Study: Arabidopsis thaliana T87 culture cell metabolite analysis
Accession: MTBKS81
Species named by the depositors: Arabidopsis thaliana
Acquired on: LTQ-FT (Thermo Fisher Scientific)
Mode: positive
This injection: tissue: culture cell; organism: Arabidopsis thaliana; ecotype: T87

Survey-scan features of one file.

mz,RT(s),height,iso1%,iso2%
1003.739,1327,3.2e4,72,-
889.452,1327,3.1e4,-,-
802.793,1327,2.3e4,-,-
223.491,1327,1.1e4,-,-
1067.143,1328,2.1e4,-,-
664.225,1328,1.2e4,-,-
889.286,1330,2.5e4,-,-
373.128,1330,9.4e3,-,-
223.488,1330,7.2e3,-,-
535.182,1331,1.2e4,-,-
474.283,1332,1.7e4,-,-
570.205,1332,9.1e3,-,-
575.175,1333,2.0e4,-,-
828.420,1333,1.8e4,-,-
910.334,1333,1.2e4,-,-
480.169,1333,1.9e4,-,-
940.923,1333,1.3e4,-,-
373.129,1334,1.1e4,-,-
271.188,1335,2.7e4,-,-
295.267,1337,1.4e4,-,-
589.293,1337,1.2e4,-,-
786.282,1340,1.9e4,-,-
828.133,1341,1.3e4,-,-
741.225,1342,4.1e4,-,-
271.188,1342,2.6e4,-,-
908.743,1342,1.4e4,-,-
250.209,1342,8.8e3,-,-
252.216,1343,2.0e4,-,-
295.267,1343,1.4e4,-,-
871.302,1344,3.5e4,-,-
762.644,1344,2.2e4,-,-
690.860,1344,1.5e4,-,-
223.490,1344,1.1e4,-,-
1016.520,1345,3.7e4,86,-
1016.690,1345,3.1e4,102,-
872.022,1345,2.7e4,-,-
762.770,1345,3.3e4,-,-
762.894,1345,3.0e4,-,-
829.029,1345,1.8e4,-,-
871.735,1346,3.7e4,-,-
871.448,1346,3.2e4,-,-
1219.630,1346,1.4e4,-,-
830.134,1346,1.3e4,-,-
871.880,1347,3.1e4,-,-
678.017,1347,2.4e4,-,-
713.672,1349,1.3e4,-,-
252.217,1350,2.1e4,-,-
856.304,1350,2.1e4,-,-
271.188,1351,2.2e4,-,-
805.996,1351,2.2e4,-,-
778.459,1351,1.2e4,-,-
827.653,1352,2.6e4,-,-
436.124,1352,1.7e4,-,-
790.293,1353,4.2e4,33,-
827.903,1353,2.4e4,-,-
856.207,1353,2.4e4,-,-
1222.865,1353,2.1e4,-,-
778.551,1354,1.9e4,-,-
778.369,1354,1.1e4,-,-
271.188,1355,2.5e4,-,-
1222.579,1355,2.1e4,-,-
856.107,1356,2.5e4,-,-
951.226,1357,2.0e4,-,-
1222.720,1357,1.8e4,-,-
786.283,1357,1.6e4,-,-
1223.009,1357,1.5e4,-,-
953.421,1357,1.1e4,-,-
951.338,1358,1.8e4,-,-
271.188,1362,2.9e4,-,-
207.159,1364,8.1e3,-,-
218.102,1365,1.3e4,-,-
766.294,1365,1.0e4,-,-
252.217,1366,1.9e4,-,-
404.229,1366,7.7e3,-,-
223.488,1368,6.6e3,-,-
1211.311,1370,3.8e4,72,-
1189.327,1370,2.0e4,-,-
885.315,1370,1.8e4,-,-
297.579,1370,1.3e4,-,-
218.103,1370,7.6e3,-,-
297.583,1371,3.9e4,31,-
297.585,1371,1.9e4,-,-
224.185,1371,1.7e4,-,-
297.581,1372,1.4e4,-,-
1037.001,1372,1.3e4,-,-
931.321,1373,1.3e4,-,-
926.366,1374,2.8e4,47,-
271.188,1374,2.2e4,-,-
701.206,1374,2.1e4,-,-
487.161,1375,2.2e4,-,-
1152.514,1375,1.1e4,-,-
1152.802,1376,1.9e4,-,-
517.171,1376,1.7e4,-,-
207.159,1377,6.6e3,-,-
865.017,1378,2.6e4,-,-
1171.380,1379,2.6e4,-,-
1171.237,1380,2.2e4,-,-
786.283,1380,1.3e4,-,-
1170.808,1381,2.5e4,-,-
1008.850,1381,2.5e4,143,-
1273.334,1381,1.7e4,-,-
1170.951,1381,3.3e4,-,-
1009.521,1381,2.1e4,-,-
1171.525,1381,1.7e4,-,-
223.489,1381,1.0e4,-,-
625.177,1382,3.4e4,-,-
865.161,1382,2.9e4,-,-
741.225,1382,1.5e4,-,-
1034.649,1383,3.2e4,-,-
1034.522,1383,2.7e4,-,-
1009.188,1383,2.5e4,-,-
1034.588,1384,3.3e4,-,-
1103.624,1384,2.7e4,-,-
1034.837,1384,2.7e4,-,-
1103.484,1384,2.0e4,-,-
974.081,1384,1.9e4,-,-
1104.825,1384,1.4e4,-,-
402.191,1385,3.1e4,-,-
540.232,1385,2.6e4,-,-
1067.412,1385,2.4e4,-,-
865.302,1385,2.3e4,-,-
1062.452,1385,1.7e4,90,-
390.140,1385,1.7e4,-,-
1000.812,1385,1.5e4,-,-
1057.096,1386,3.6e4,125,-
1208.398,1386,3.5e4,-,-
1103.691,1386,3.1e4,-,-
270.123,1386,1.2e4,-,-
352.160,1387,4.6e4,-,-
1057.470,1387,4.5e4,-,-
874.371,1387,3.2e4,51,-
1057.346,1387,2.9e4,-,-
1171.094,1387,2.6e4,-,-
879.328,1387,2.6e4,-,-
266.231,1387,2.4e4,-,-
939.640,1388,2.6e4,119,-
973.787,1388,2.5e4,-,-
716.183,1388,2.0e4,-,-
1197.822,1388,1.6e4,-,-
693.181,1389,3.2e4,-,-
1000.924,1389,2.8e4,-,-
357.115,1389,2.7e4,-,-
357.116,1390,3.6e4,-,-
1125.542,1390,3.1e4,-,-
750.693,1390,2.5e4,-,-
295.267,1390,1.2e4,-,-
1125.791,1391,3.7e4,-,-
901.033,1391,3.6e4,-,-
1001.036,1391,3.1e4,-,-
1125.912,1391,2.9e4,-,-
939.865,1391,2.9e4,-,-
1286.332,1391,2.8e4,-,-
1056.845,1391,2.7e4,-,-
940.088,1391,2.5e4,-,-
925.430,1391,2.0e4,-,-
352.155,1391,1.7e4,-,-
818.939,1392,4.2e4,-,-
1208.542,1392,3.7e4,-,-
819.030,1392,3.3e4,-,-
1057.097,1392,3.2e4,-,-
1207.683,1392,3.1e4,-,-
1056.972,1392,3.1e4,-,-
1207.542,1392,2.8e4,-,-
921.169,1392,2.2e4,-,-
521.186,1392,1.6e4,-,-
693.334,1392,3.0e4,-,-
900.733,1392,3.0e4,-,-
1286.183,1392,2.7e4,-,-
939.429,1392,2.4e4,-,-
1126.165,1392,1.9e4,-,-
1125.661,1393,3.5e4,-,-
1286.617,1393,3.3e4,-,-
818.849,1393,3.1e4,-,-
1126.040,1394,4.0e4,-,-
542.245,1394,3.7e4,-,-
939.180,1394,3.4e4,74,-
921.420,1394,3.2e4,73,-
819.213,1394,2.8e4,-,-
1125.415,1394,2.2e4,-,-
252.217,1394,2.1e4,-,-
271.188,1395,2.6e4,-,-
542.164,1395,7.0e3,-,-
939.751,1396,3.0e4,-,-
986.367,1396,1.7e4,-,-
751.028,1397,3.4e4,-,-
249.205,1397,2.6e4,-,-
681.278,1397,1.9e4,-,-
266.232,1398,4.0e4,-,-
1077.895,1399,2.1e4,-,-
808.798,1400,3.3e4,-,-
808.548,1400,2.6e4,-,-
218.103,1400,2.1e4,-,-
815.045,1403,2.3e4,-,-
867.019,1403,2.0e4,-,-
905.491,1403,1.9e4,-,-
252.217,1403,1.8e4,-,-
644.235,1405,1.7e4,-,-
266.232,1406,4.4e4,-,-
923.910,1406,2.6e4,-,-
1078.061,1406,2.3e4,-,-
224.185,1408,1.0e4,-,-
572.992,1409,2.3e4,-,-
295.267,1409,1.5e4,-,-
472.161,1409,8.6e3,-,-
956.064,1410,2.2e4,-,-
1002.457,1411,2.9e4,117,-
520.182,1411,2.0e4,-,-
207.159,1411,8.5e3,-,-
788.278,1413,1.9e4,-,-
1010.972,1413,1.5e4,-,-
896.497,1413,1.5e4,-,-
896.562,1413,1.4e4,-,-
1048.128,1418,3.1e4,-,-
1208.916,1418,1.4e4,-,-
295.267,1418,1.1e4,-,-
252.217,1419,2.0e4,-,-
368.080,1419,1.9e4,-,-
1032.975,1419,1.3e4,117,-
924.701,1419,1.0e4,-,-
516.510,1420,9.4e3,-,-
1190.397,1421,2.6e4,-,-
223.489,1421,1.0e4,-,-
271.188,1422,2.7e4,-,-
924.052,1422,1.3e4,-,-
1056.016,1423,3.0e4,-,-
1190.970,1423,2.7e4,-,-
1041.722,1423,2.6e4,-,-
985.683,1423,2.5e4,-,-
1122.637,1423,2.0e4,-,-
1047.997,1423,1.6e4,-,-
1041.849,1424,3.5e4,78,-
1042.096,1424,2.5e4,-,-
223.486,1424,8.2e3,-,-
870.013,1425,4.5e4,-,-
1190.542,1425,4.0e4,-,-
869.659,1425,3.1e4,-,-
1388.965,1425,1.9e4,-,-
821.457,1425,1.8e4,-,-
1343.756,1425,1.4e4,-,-
821.736,1426,4.0e4,-,-
788.277,1426,3.9e4,49,-
869.837,1426,2.9e4,-,-
1190.110,1426,2.6e4,78,-
1137.096,1426,2.5e4,-,-
1056.087,1426,2.4e4,-,-
926.421,1426,2.1e4,-,-
1478.128,1426,2.0e4,-,-
778.225,1426,2.0e4,-,-
924.201,1426,1.9e4,-,-
252.217,1426,1.7e4,-,-
1056.304,1426,1.7e4,-,-
926.533,1426,1.3e4,-,-
985.614,1427,3.0e4,96,-
985.880,1427,2.8e4,-,-
926.089,1427,2.8e4,-,-
821.624,1427,2.5e4,-,-
1209.146,1427,2.3e4,-,-
739.564,1427,2.1e4,-,-
924.386,1427,2.1e4,-,-
821.513,1427,1.9e4,-,-
1032.664,1427,1.9e4,-,-
1205.113,1427,1.4e4,-,-
1032.953,1427,3.0e4,-,-
1042.224,1427,2.9e4,-,-
924.328,1427,2.9e4,-,-
778.383,1427,2.8e4,-,-
924.452,1427,2.1e4,-,-
821.792,1427,2.0e4,-,-
1137.169,1427,1.9e4,-,-
637.288,1427,1.9e4,-,-
903.832,1428,3.3e4,-,-
924.074,1428,3.3e4,-,-
1190.827,1428,3.0e4,-,-
926.198,1428,2.7e4,-,-
904.083,1428,2.7e4,-,-
1137.248,1428,2.6e4,-,-
739.713,1428,2.5e4,-,-
1032.808,1428,1.5e4,-,-
803.743,1429,4.3e4,-,-
926.309,1429,2.7e4,-,-
869.776,1429,2.5e4,-,-
1041.971,1429,2.4e4,-,-
903.960,1429,2.3e4,-,-
1190.256,1429,2.0e4,-,-
778.327,1429,1.5e4,-,-
295.267,1429,8.3e3,-,-
904.211,1430,3.0e4,-,-
985.748,1430,2.9e4,-,-
1033.237,1430,2.7e4,-,-
271.188,1430,2.7e4,-,-
1033.383,1430,2.5e4,-,-
1033.095,1430,2.0e4,-,-
723.469,1430,1.9e4,-,-
611.162,1430,1.7e4,-,-
870.073,1430,1.5e4,-,-
803.631,1431,4.3e4,-,-
869.897,1431,1.9e4,-,-
803.520,1432,2.4e4,-,-
207.159,1432,1.1e4,-,-
799.399,1435,3.7e4,-,-
703.383,1435,2.4e4,-,-
803.855,1435,2.2e4,-,-
719.292,1435,2.1e4,-,-
924.266,1435,1.9e4,-,-
404.156,1436,3.5e4,-,-
543.172,1437,1.4e4,-,-
924.348,1438,3.6e4,-,-
905.710,1438,2.3e4,-,-
251.593,1438,3.5e4,-,-
269.111,1438,2.1e4,-,-
402.191,1439,3.6e4,-,-
531.690,1439,2.4e4,-,-
801.279,1439,2.4e4,-,-
1063.332,1439,2.3e4,-,-
861.334,1439,1.9e4,-,-
503.206,1439,1.4e4,-,-
269.115,1440,4.6e4,-,-
269.113,1440,1.8e4,-,-
529.202,1440,1.2e4,-,-
251.598,1441,4.4e4,44,-
251.594,1441,4.2e4,45,-
523.218,1441,4.0e4,-,-
1023.386,1441,4.0e4,63,-
1064.338,1441,2.9e4,-,-
271.188,1441,2.9e4,-,-
402.192,1441,2.8e4,-,-
269.116,1441,2.1e4,-,-
529.205,1441,1.9e4,-,-
223.489,1441,1.5e4,-,-
529.221,1442,1.1e4,-,-
540.176,1443,3.8e4,-,-
1058.457,1443,1.6e4,-,-
503.166,1443,1.6e4,-,-
352.808,1443,1.2e4,-,-
539.241,1444,1.6e4,-,-
876.650,1446,3.3e4,-,-
1213.285,1447,2.1e4,-,-
700.188,1448,4.4e4,-,-
1126.620,1448,3.8e4,-,-
928.041,1448,2.8e4,-,-
1126.766,1448,2.4e4,-,-
503.227,1448,6.2e3,-,-
876.541,1448,3.6e4,-,-
788.887,1448,3.2e4,-,-
927.864,1448,3.0e4,-,-
1213.598,1448,2.1e4,-,-
252.216,1448,1.3e4,-,-
876.372,1449,4.6e4,-,-
876.597,1449,2.9e4,-,-
985.795,1449,2.8e4,-,-
876.484,1449,2.4e4,-,-
1126.477,1449,2.2e4,-,-
788.278,1450,4.3e4,38,-
295.266,1450,9.7e3,-,-
603.206,1451,3.4e4,-,-
892.039,1451,1.6e4,-,-
1051.710,1453,2.8e4,-,-
741.274,1453,2.5e4,-,-
719.292,1454,2.9e4,47,-
811.449,1454,2.4e4,-,-
737.547,1455,4.2e4,-,-
954.411,1455,3.7e4,-,-
1081.198,1455,3.6e4,-,-
737.592,1455,3.3e4,-,-
1080.994,1455,1.5e4,-,-
1013.998,1456,3.9e4,-,-
954.353,1456,3.8e4,-,-
1081.393,1456,3.4e4,-,-
854.001,1456,3.1e4,-,-
1081.130,1456,2.8e4,-,-
1158.428,1456,2.7e4,-,-
811.150,1456,2.1e4,-,-
1351.503,1456,1.2e4,-,-
854.104,1457,4.4e4,-,-
954.468,1457,4.2e4,-,-
249.206,1457,3.9e4,-,-
854.156,1457,3.5e4,-,-
772.715,1457,3.5e4,-,-
901.166,1457,2.6e4,132,-
718.254,1457,1.0e4,-,-
853.786,1458,4.1e4,-,-
1158.784,1458,3.2e4,-,-
928.101,1458,3.1e4,-,-
1158.568,1458,2.9e4,-,-
954.231,1459,3.9e4,-,-
1013.686,1459,3.3e4,-,-
901.055,1459,3.0e4,150,-
1081.464,1459,3.0e4,-,-
1158.499,1459,2.7e4,-,-
1159.855,1459,1.4e4,-,-
1081.401,1459,4.5e4,-,-
901.222,1459,4.3e4,-,-
699.266,1459,3.4e4,-,-
1013.747,1459,3.2e4,-,-
1081.666,1459,2.9e4,-,-
1247.688,1459,2.7e4,-,-
1014.061,1459,2.1e4,-,-
772.475,1459,1.9e4,178,-
223.489,1459,1.5e4,-,-
853.735,1460,3.1e4,-,-
